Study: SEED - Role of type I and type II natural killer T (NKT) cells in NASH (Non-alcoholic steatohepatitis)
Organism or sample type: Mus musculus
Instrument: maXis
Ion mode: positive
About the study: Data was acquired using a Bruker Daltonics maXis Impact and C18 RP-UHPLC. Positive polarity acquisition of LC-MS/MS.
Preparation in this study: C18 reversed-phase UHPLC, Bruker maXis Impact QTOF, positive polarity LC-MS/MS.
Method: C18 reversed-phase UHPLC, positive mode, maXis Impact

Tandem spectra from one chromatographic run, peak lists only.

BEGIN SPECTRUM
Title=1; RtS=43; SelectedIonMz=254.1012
mz	rel_int
84.960	49
130.088	55
137.043	44
143.048	40
148.073	68
158.927	56
164.997	54
178.919	43
183.009	63
198.929	366
199.930	88
201.017	68
216.941	394
217.937	59
218.940	42
234.951	999
235.952	143
236.939	46
END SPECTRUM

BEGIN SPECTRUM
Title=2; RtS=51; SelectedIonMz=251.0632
mz	rel_int
138.964	33
161.990	33
180.921	41
198.931	442
216.939	355
234.951	999
END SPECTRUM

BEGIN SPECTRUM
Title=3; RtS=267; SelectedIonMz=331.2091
mz	rel_int
120.083	39
123.046	46
133.100	38
241.099	35
271.059	47
329.196	207
331.210	999
END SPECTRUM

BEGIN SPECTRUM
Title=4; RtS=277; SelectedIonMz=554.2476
mz	rel_int
84.082	33
86.096	28
120.080	41
124.076	28
136.074	31
211.109	33
308.132	30
311.078	29
453.210	28
482.251	37
511.224	28
518.229	84
534.207	37
536.235	272
537.237	82
551.309	30
552.238	31
554.246	999
END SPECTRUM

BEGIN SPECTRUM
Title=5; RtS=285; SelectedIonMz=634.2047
mz	rel_int
502.259	34
518.221	38
520.263	24
534.222	114
535.224	39
536.235	999
537.237	303
538.237	87
552.233	30
554.241	51
558.247	21
END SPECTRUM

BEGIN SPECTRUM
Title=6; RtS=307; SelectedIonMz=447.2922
mz	rel_int
159.119	16
285.183	21
411.289	15
445.259	38
447.293	999
END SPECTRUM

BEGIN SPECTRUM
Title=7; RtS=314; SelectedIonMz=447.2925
mz	rel_int
95.085	39
107.087	40
135.086	42
151.111	41
152.058	40
255.175	58
445.170	55
445.277	717
447.292	999
END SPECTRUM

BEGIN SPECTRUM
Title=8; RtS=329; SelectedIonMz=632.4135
mz	rel_int
159.117	102
337.254	87
355.263	456
356.272	158
373.274	138
410.258	67
411.223	59
429.229	166
430.239	57
445.224	71
447.243	423
448.247	105
463.235	78
465.253	203
466.255	54
481.248	53
536.235	95
632.414	999
END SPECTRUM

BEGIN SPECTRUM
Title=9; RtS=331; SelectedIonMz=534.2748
mz	rel_int
393.201	30
411.220	114
429.231	301
430.235	55
447.182	31
447.242	816
448.247	229
449.252	43
463.241	86
465.253	999
466.253	291
467.257	61
483.261	208
484.270	49
493.249	78
511.261	211
512.262	69
531.334	51
END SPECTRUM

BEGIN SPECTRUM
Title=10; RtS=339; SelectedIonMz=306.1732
mz	rel_int
107.084	72
119.085	65
121.102	69
145.099	86
162.065	67
177.080	77
186.098	91
190.093	64
195.102	148
205.108	270
209.121	68
214.112	802
223.117	999
224.122	117
232.121	497
233.132	102
241.130	241
250.131	73
END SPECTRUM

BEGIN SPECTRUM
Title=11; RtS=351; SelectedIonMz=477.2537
mz	rel_int
109.101	21
147.117	23
337.256	21
393.231	21
395.225	56
396.234	25
413.237	208
414.244	69
431.247	573
432.250	197
449.257	999
450.261	316
451.262	69
467.270	23
END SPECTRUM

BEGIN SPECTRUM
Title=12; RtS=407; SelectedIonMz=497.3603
mz	rel_int
121.103	37
149.134	50
163.149	51
184.075	33
191.182	48
203.177	68
205.161	37
219.175	38
399.335	32
457.365	44
495.309	287
497.360	999
END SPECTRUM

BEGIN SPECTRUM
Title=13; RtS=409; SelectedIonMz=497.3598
mz	rel_int
109.099	31
111.078	36
149.132	49
173.133	32
495.309	225
497.361	999
END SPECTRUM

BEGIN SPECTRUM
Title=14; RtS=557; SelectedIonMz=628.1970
mz	rel_int
73.048	126
149.044	90
223.063	620
224.065	134
225.042	166
267.000	133
281.052	280
285.011	379
286.011	106
299.062	369
300.060	112
355.070	999
356.070	299
357.069	219
359.029	231
371.099	267
372.101	123
429.092	113
END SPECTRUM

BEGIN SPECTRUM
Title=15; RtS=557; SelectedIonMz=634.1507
mz	rel_int
73.049	61
223.064	77
225.062	148
287.008	58
300.056	66
301.065	66
343.022	60
355.068	71
357.065	178
358.067	104
359.075	69
390.858	55
634.147	999
END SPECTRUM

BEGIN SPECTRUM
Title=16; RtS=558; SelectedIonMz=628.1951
mz	rel_int
149.042	82
223.063	524
224.065	102
225.044	171
266.998	156
281.051	214
285.008	248
286.009	84
297.083	126
299.062	455
300.063	193
341.016	99
355.070	999
356.071	406
357.070	171
359.028	149
371.101	181
429.090	103
END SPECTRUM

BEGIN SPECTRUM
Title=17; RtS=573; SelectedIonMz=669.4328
mz	rel_int
81.034	37
87.046	155
226.952	44
646.423	59
669.430	999
END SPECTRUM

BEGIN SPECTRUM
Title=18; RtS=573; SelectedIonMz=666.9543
mz	rel_int
87.044	999
203.128	519
646.428	360
END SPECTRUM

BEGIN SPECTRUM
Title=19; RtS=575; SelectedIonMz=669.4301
mz	rel_int
87.045	90
646.936	42
669.430	999
END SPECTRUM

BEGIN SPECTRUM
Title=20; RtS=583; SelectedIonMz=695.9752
mz	rel_int
87.045	999
203.134	293
675.450	423
675.954	270
END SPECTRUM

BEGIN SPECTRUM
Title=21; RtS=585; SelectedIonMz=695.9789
mz	rel_int
87.045	999
203.127	483
675.940	294
END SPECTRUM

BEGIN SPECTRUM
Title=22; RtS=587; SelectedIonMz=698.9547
mz	rel_int
87.045	92
203.129	81
223.061	125
281.049	90
285.007	132
299.061	142
355.067	309
356.073	101
359.030	173
371.102	125
429.091	102
675.942	95
698.953	999
END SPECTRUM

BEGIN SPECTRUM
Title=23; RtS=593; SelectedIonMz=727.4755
mz	rel_int
87.044	142
203.126	35
550.783	39
704.974	50
727.473	999
END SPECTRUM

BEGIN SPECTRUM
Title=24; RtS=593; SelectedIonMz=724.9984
mz	rel_int
87.045	999
203.128	404
704.470	274
END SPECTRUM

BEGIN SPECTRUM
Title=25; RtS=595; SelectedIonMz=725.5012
mz	rel_int
87.045	999
145.088	269
200.122	320
203.127	791
704.473	576
704.976	307
END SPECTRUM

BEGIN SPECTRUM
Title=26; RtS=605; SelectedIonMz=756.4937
mz	rel_int
87.045	152
203.130	30
319.208	25
417.243	27
733.483	30
756.495	999
END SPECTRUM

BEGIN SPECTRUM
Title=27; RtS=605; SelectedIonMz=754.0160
mz	rel_int
87.045	999
261.168	144
733.487	144
733.979	201
END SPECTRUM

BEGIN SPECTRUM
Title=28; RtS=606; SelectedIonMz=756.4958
mz	rel_int
87.045	136
200.122	60
203.128	58
756.493	999
END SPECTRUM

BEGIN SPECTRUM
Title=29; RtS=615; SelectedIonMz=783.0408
mz	rel_int
87.045	999
285.812	186
341.196	168
417.235	184
781.196	364
END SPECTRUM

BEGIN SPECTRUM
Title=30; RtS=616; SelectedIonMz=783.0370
mz	rel_int
87.045	999
140.067	161
175.133	212
203.128	269
357.058	163
762.513	281
781.190	681
END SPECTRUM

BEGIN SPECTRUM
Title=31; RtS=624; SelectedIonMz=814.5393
mz	rel_int
87.045	151
200.122	44
203.128	70
261.172	43
814.538	999
END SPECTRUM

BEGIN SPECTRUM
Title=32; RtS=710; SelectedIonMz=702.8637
mz	rel_int
90.976	94
158.965	427
163.000	56
226.951	999
227.952	62
265.960	55
294.939	89
362.929	144
699.458	54
699.957	83
701.136	55
END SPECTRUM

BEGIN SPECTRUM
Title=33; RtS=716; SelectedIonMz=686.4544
mz	rel_int
87.044	118
158.964	192
226.951	209
683.444	55
686.455	999
END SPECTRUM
